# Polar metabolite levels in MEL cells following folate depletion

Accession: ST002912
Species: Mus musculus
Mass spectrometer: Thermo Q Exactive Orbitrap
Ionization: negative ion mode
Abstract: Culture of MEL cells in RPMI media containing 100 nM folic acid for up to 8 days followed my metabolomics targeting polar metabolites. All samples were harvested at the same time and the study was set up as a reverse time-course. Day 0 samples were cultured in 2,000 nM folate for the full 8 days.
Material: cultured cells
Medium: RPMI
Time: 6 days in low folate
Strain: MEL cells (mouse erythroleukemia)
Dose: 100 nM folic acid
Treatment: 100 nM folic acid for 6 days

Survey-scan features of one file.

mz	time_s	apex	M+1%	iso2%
232.925	340	3.8e5	-	-
310.903	340	1.1e5	-	-
173.958	340	8.6e4	-	-
125.900	340	5.7e4	-	-
130.096	340	5.1e4	-	-
185.112	340	3.6e4	-	-
151.040	340	3.5e4	-	-
101.036	340	3.0e4	-	-
160.970	340	2.5e4	-	-
257.090	341	2.9e5	10	-
261.007	341	9.0e4	-	-
94.984	341	7.8e4	-	-
126.031	341	3.8e4	-	-
199.134	341	3.3e4	-	-
256.058	341	3.3e4	-	-
385.095	341	3.0e4	-	-
372.972	343	2.3e5	-	-
398.059	343	4.4e4	-	-
146.018	343	2.4e4	-	-
170.083	344	4.6e4	-	-
252.995	344	4.2e4	-	-
311.151	344	3.0e4	-	-
195.906	344	2.9e4	-	-
86.025	346	4.4e4	-	-
253.093	346	2.4e4	-	-
166.051	347	3.3e4	-	-
200.174	347	3.2e4	-	-
311.296	347	3.0e4	-	-
114.937	349	1.5e5	-	-
142.999	349	1.2e5	-	-
131.026	349	2.5e4	-	-
373.973	350	4.2e4	-	-
213.012	350	3.8e4	-	-
163.062	350	3.1e4	-	-
89.022	352	1.0e5	-	-
137.967	352	2.5e4	-	-
110.036	353	6.2e4	-	-
192.104	353	2.6e4	-	-
91.029	354	1.3e5	-	-
228.976	354	3.2e4	-	-
